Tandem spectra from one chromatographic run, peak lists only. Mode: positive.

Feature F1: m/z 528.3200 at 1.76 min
strong (>30%): 184.0746 469.2899 528.3224
medium (5-30%): 104.1089 125.0015 240.1006 339.2901 387.2862 425.2608 478.3309 498.7824 504.3527
weak (<5%): 86.1040 161.0173 162.9511 232.9857 316.9525 426.9966 445.2749 487.2170 510.3119 526.6572

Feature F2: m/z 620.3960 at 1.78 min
strong (>30%): 104.1085 504.2776 560.3026 620.3898
medium (5-30%): 162.9470 184.0735 321.2107 445.2057 457.2055 501.2291
weak (<5%): 236.9831 441.2068 459.2146

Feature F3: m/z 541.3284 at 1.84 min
strong (>30%): 541.3305
medium (5-30%): 104.1079 219.1746 473.2590 504.3475
weak (<5%): 136.9301 163.1109 166.0625 184.0730 192.9517 242.9150 339.2901 457.1983 457.2114 482.2884 504.2757 504.3026 511.7961

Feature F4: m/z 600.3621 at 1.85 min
strong (>30%): 184.0746 600.3626
medium (5-30%): 319.1966 539.2075 544.3407
weak (<5%): 125.0006 262.0602 320.1985 505.2471 540.1712

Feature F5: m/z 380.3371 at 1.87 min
strong (>30%): 320.1996 363.3118
medium (5-30%): 89.0617 133.0881 150.0278 195.1187 319.1974 319.2170 321.2010 380.3421
weak (<5%): 57.0714 71.0879 116.9687 149.0243 256.9640 264.1328 318.1795 338.2070

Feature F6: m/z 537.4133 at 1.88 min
strong (>30%): 436.1721 477.1830 537.4117
medium (5-30%): 229.0009 230.0152 232.9927 343.1967 380.1083 435.1736 492.2336 495.2007 501.4377 519.4061
weak (<5%): 147.0237 166.0722 183.0422 195.0383 319.1890 319.2044 339.2415 465.3727 477.1422

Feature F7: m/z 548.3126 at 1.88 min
strong (>30%): 548.3105
medium (5-30%): 104.1079 184.0717 407.3114 489.2369
weak (<5%): 86.0950 124.9974 162.9523 232.9766 327.2767 350.2138 428.0134 530.3377 530.3693

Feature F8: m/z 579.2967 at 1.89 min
strong (>30%): 579.2975
medium (5-30%): 59.0637 279.1138 355.2135 465.1724 519.2217 523.1025 549.1569 549.1740
weak (<5%): 117.0152 223.0596 229.0083 273.0993 279.1270 385.3057 391.0168 435.1667 436.1711 465.1894 519.2599 519.7023 523.2292

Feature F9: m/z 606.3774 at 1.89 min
strong (>30%): 606.3748
medium (5-30%): 184.0731 217.0177 218.0205 411.0443 412.0506
weak (<5%): 329.1909 411.0742 465.1704 486.2939 497.0803 497.1023 546.2512 548.3671 570.1843

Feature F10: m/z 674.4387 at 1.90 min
strong (>30%): 480.3440 674.4388
medium (5-30%): 184.0725 616.1723
weak (<5%): 59.0620 240.0974 560.2214 614.1786

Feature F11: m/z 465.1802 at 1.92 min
strong (>30%): 213.0538 259.0206 331.1318 377.0989 409.1210 465.1788
medium (5-30%): 112.9989 147.0193 195.0407 405.1722
weak (<5%): 83.0500

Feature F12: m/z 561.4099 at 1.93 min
strong (>30%): 561.4116
medium (5-30%): 308.0899 354.0503
weak (<5%): 147.0223 161.9950 190.0258 195.0334 281.1773 283.1771 290.0799 309.0951 319.1910 322.2168 337.2302 355.0574 449.1426 451.1609 502.2359 502.2582 505.1471 529.2797 543.4077

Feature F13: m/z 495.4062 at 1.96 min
strong (>30%): 435.1699 477.3933 495.4055
medium (5-30%): 165.0345 183.0424 229.0054 417.1536 441.3713 459.3828 477.1821 477.2173
weak (<5%): 217.0132 247.2310 279.2360 335.3055 343.2717 371.1915 379.1073 393.3804 423.3549 431.3839 459.4061

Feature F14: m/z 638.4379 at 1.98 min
strong (>30%): 184.0742 638.4421
weak (<5%): 104.1097 185.0765 498.2951 541.3260 548.3062 578.3971 582.2004 620.2826

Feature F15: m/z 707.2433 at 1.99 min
strong (>30%): 457.1517 513.2170 707.2443
medium (5-30%): 217.0180 427.0105
weak (<5%): 217.0357 512.3553

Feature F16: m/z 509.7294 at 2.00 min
strong (>30%): 184.0757 492.3467
medium (5-30%): 124.9963

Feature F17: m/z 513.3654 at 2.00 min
strong (>30%): 184.0738 457.1518 513.3626
medium (5-30%): 125.0012 185.0785 186.0789 327.2985 495.3545
weak (<5%): 104.1077 105.1131 166.0628 187.0909 232.9814 319.1915 436.2950 492.3564

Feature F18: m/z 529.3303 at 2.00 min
strong (>30%): 529.3300
medium (5-30%): 104.1076 327.2933 492.2766 492.3478 499.7888
weak (<5%): 86.0994 162.9527 184.0726 192.9534 240.0997 316.9489 433.1936 433.2684 445.2019 469.0649 473.1452 489.2408 492.0873 499.8120

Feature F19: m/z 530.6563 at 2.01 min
strong (>30%): 104.1081 471.2823 477.3915 492.3413
medium (5-30%): 86.0993 240.0956 281.2476 446.2110 447.2143 471.3130 490.2319

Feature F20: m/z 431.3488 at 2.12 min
strong (>30%): 195.0354 237.0833
medium (5-30%): 116.9694 413.3442 431.3473
weak (<5%): 134.9788 152.9906 217.0159

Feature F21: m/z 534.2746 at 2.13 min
strong (>30%): 433.1548 534.2749
medium (5-30%): 244.9976 321.0317 377.0896
weak (<5%): 335.1838 475.2826 489.2180

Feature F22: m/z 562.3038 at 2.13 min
strong (>30%): 321.0312 418.1708 433.1501 489.2111 502.2369 503.2585
medium (5-30%): 74.0996

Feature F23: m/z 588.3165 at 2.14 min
strong (>30%): 588.3246
medium (5-30%): 100.1133 195.0334 394.0798 433.1580 472.1050 490.1148 532.1516
weak (<5%): 83.1002 377.0916 487.3222

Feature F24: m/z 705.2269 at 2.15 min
strong (>30%): 217.0172 511.1992 705.2300
medium (5-30%): 455.1360
weak (<5%): 511.3539 703.0015

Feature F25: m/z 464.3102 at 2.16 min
strong (>30%): 292.3009 447.3438 464.3078
medium (5-30%): 171.1376 208.0304 223.0686 223.1664 281.0584 282.0490 298.0851 310.3117 372.1028 383.3000 411.3243 429.3413 446.3068
weak (<5%): 163.1427 195.0424

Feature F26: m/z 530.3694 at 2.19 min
strong (>30%): 471.2923 489.2253
medium (5-30%): 184.0739 232.9823 341.3049 377.0909
weak (<5%): 86.0981 104.1065 125.0004 148.8931 250.9958 321.0315 347.3139 489.3282 507.2311

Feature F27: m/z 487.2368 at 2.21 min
strong (>30%): 427.0109 487.2406
medium (5-30%): 146.8723 217.1004 232.9825 235.1091 281.0700 324.9078 443.3154
weak (<5%): 148.8872 151.0549 445.0202

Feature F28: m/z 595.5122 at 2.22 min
strong (>30%): 401.1942 559.4725 577.4791
medium (5-30%): 185.1233 289.0663 375.3627 391.3584 393.3649 405.3665 417.3411 429.3750 435.3440 535.2696 535.3691 537.4180 541.4623 560.4741
weak (<5%): 184.0718 279.2149 357.3595 475.3082 577.4311

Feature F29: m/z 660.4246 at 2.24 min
strong (>30%): 600.2913 660.4253
medium (5-30%): 184.0727 622.3303
weak (<5%): 104.1078 323.2227 447.2215 477.3397 562.3130 578.1251 582.2550 598.3041 599.3068 600.2136 600.2383 600.3619 601.3093 601.3512 618.3118 619.4156

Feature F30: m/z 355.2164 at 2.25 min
strong (>30%): 295.1950
medium (5-30%): 296.1961 313.2072

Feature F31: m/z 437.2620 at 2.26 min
strong (>30%): 295.1939
medium (5-30%): 323.1357 336.2241 355.2144 355.2729 377.1994 395.2178
weak (<5%): 201.0381 313.1997 336.0834 377.2200 437.2564

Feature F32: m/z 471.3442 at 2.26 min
strong (>30%): 453.2126 471.3493
medium (5-30%): 310.1658 411.0436 453.1806 453.1890

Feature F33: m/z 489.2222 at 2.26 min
strong (>30%): 232.9827 489.2245
medium (5-30%): 146.8743 250.9971 294.9934 377.0918 433.1601
weak (<5%): 146.8877 148.8886 295.0071 295.1944 321.0294

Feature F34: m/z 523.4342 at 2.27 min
strong (>30%): 463.1751 523.4367
medium (5-30%): 83.0883 184.0744 206.9380 295.2058 403.1227 410.1918 421.1287 422.1294 440.2437 463.3012 463.3225 469.3943 487.4163 505.4034 505.4320
weak (<5%): 104.1089 121.1028 146.8774 295.1944 505.2687

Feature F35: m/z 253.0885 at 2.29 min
strong (>30%): 59.0641 116.9686 195.0363
medium (5-30%): 253.0887
weak (<5%): 88.9387 114.9537 134.9776 152.9890

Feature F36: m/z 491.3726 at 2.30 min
strong (>30%): 491.3701
medium (5-30%): 195.0476 211.1306 235.0753
weak (<5%): 211.1433 233.9885

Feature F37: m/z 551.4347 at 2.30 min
strong (>30%): 295.1958 491.2273 551.4314
medium (5-30%): 184.0714 185.0765 313.2042 489.2284 491.2733 533.4557
weak (<5%): 125.0612 137.1549 491.1976

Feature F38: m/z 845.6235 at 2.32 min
strong (>30%): 651.4418 845.6204
medium (5-30%): 184.0733 649.4635 650.4345 783.4140 785.4304 785.4905
weak (<5%): 104.1097 784.4349 827.5316

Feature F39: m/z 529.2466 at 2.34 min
strong (>30%): 184.0742
medium (5-30%): 125.0032 166.0636 195.0390 335.1339 341.3064 469.0654 506.3533
weak (<5%): 104.1118 113.0978 184.0963 217.0224

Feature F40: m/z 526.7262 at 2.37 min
strong (>30%): 184.0734 185.0769 186.0789 508.3660
medium (5-30%): 86.0983 104.1082 105.1123 124.9996 343.3141 524.7084
weak (<5%): 106.1135 506.3621

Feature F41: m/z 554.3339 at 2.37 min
strong (>30%): 554.3372
medium (5-30%): 86.1035 104.1077 203.0085 262.0786 447.2163
weak (<5%): 146.9826

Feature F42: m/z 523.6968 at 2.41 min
strong (>30%): 184.0735 506.3609
medium (5-30%): 104.1080 125.0001 341.3083 469.4048 487.4160 505.4268
weak (<5%): 119.0821 258.1112 357.2820 393.2924 469.4367

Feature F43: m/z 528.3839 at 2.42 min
strong (>30%): 528.3828
medium (5-30%): 104.1088 186.0776 510.3760
weak (<5%): 86.0970 127.0147 184.0711 184.0799 184.0858 185.0741 185.0850 187.0818 188.0860 188.0969 343.3085 427.0024 487.0230 487.2979 508.3763 510.4139

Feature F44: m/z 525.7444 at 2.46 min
strong (>30%): 184.0735 507.3642
medium (5-30%): 86.0982 104.1084 105.1111 125.0004 185.0767 342.3093 523.7189
weak (<5%): 166.0626 258.1109 448.2908

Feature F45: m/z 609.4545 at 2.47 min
strong (>30%): 184.0737 415.2097 551.3911
medium (5-30%): 185.0772 303.0800 327.2280 459.2173 549.2704 549.2991 550.3893
weak (<5%): 86.0988 104.1091 166.0636 355.2135 489.3285 493.3193 515.2422 520.2755 573.4578 574.4431 591.4559 592.4816

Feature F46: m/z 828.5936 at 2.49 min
strong (>30%): 828.5939
medium (5-30%): 546.3539 634.4426 810.4622
weak (<5%): 104.1084 184.0733 221.0093 346.0206 487.2847 488.2982 490.3151 506.3582 524.3665 546.2376 633.4388 767.4520 769.5079 770.4983 784.4735 810.5172 810.5479 810.5916

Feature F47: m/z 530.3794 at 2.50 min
strong (>30%): 471.3061 530.3780
medium (5-30%): 104.1092 161.0251 334.1671 341.3065 471.1869 489.1815
weak (<5%): 319.2246 427.2717 427.3052 453.2935 489.3178

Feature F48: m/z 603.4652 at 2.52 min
strong (>30%): 321.2107 603.4664
medium (5-30%): 219.1759 339.2194

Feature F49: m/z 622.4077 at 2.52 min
strong (>30%): 184.0737 622.4039
medium (5-30%): 321.2057
weak (<5%): 104.1086 124.9964 162.9470 324.9072 428.0191 439.3382 447.2225 459.2262 503.2354 506.2879 562.2708 562.3215 604.0179 604.2867

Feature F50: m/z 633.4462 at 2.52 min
strong (>30%): 633.4416
weak (<5%): 59.0648 299.1407 349.2061 353.2020 355.2115 458.7306 467.1556 523.2261 573.1519 573.2780 573.3512 615.4549 631.4413

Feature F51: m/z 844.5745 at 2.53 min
strong (>30%): 844.5744
medium (5-30%): 650.4393
weak (<5%): 104.1064 162.9461 184.0722 503.2348 506.2814 506.2915 562.3298 826.4751

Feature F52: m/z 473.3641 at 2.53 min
strong (>30%): 473.3639
medium (5-30%): 195.0338 237.0814 279.0955 432.2185
weak (<5%): 116.9664 237.1187 279.1285

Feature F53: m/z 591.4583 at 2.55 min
strong (>30%): 591.4604
medium (5-30%): 321.2120 339.2502 531.2257 573.4515 574.4611
weak (<5%): 311.2155 513.2958 537.4417 555.4409 573.3619

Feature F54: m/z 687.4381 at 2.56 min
strong (>30%): 617.4792 687.4459
medium (5-30%): 184.0722 504.3868 628.3462 645.3044 669.3774
weak (<5%): 185.0893 195.0326 337.2367 493.3169 504.3325

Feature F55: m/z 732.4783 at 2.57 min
strong (>30%): 732.4789
medium (5-30%): 489.3545 549.4148 613.3444 673.4065
weak (<5%): 185.0725 448.9976 489.3749 549.3720 549.4475 581.2403 613.3716 659.2990 672.3839 672.4180 673.4473 714.3221 730.1776

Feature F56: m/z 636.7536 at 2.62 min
strong (>30%): 581.2427
medium (5-30%): 184.0715 337.0233 469.1202 525.1777
weak (<5%): 336.2513 393.0946

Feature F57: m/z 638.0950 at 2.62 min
strong (>30%): 525.1804 581.2435 582.2463
medium (5-30%): 337.0231 393.0858 469.1188 526.1825
weak (<5%): 147.1166 239.0493 394.0889 635.2934 636.2841

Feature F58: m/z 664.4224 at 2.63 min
strong (>30%): 184.0731 664.4238
weak (<5%): 86.0970 125.0022 184.0936

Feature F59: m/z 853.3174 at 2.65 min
strong (>30%): 217.0178 659.2872 853.3165
weak (<5%): 793.2573

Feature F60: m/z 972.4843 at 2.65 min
strong (>30%): 637.3072
medium (5-30%): 581.2437 654.3332 972.4852
weak (<5%): 525.1813

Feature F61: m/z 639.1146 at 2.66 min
strong (>30%): 582.2485 583.2516
medium (5-30%): 337.0326 338.0267 393.0831 525.1981 526.1823 527.1878 581.2538 582.2852
weak (<5%): 147.1308 239.0457 394.0917 395.1013 469.1200 470.1106 470.1425

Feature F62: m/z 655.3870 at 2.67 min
strong (>30%): 582.2470 638.3098
medium (5-30%): 526.1844 581.2431
weak (<5%): 337.0250 393.0861 394.0901 525.1810 637.3062

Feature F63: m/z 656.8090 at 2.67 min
strong (>30%): 582.2464 637.3051 639.3112
medium (5-30%): 337.0263 393.0865 394.0939 469.1171 470.1213 525.1834 526.1854 527.1860 581.2415 583.2494 638.3096 654.3279 656.8100
weak (<5%): 338.0321 640.3167 648.3058

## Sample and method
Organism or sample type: Homo sapiens
This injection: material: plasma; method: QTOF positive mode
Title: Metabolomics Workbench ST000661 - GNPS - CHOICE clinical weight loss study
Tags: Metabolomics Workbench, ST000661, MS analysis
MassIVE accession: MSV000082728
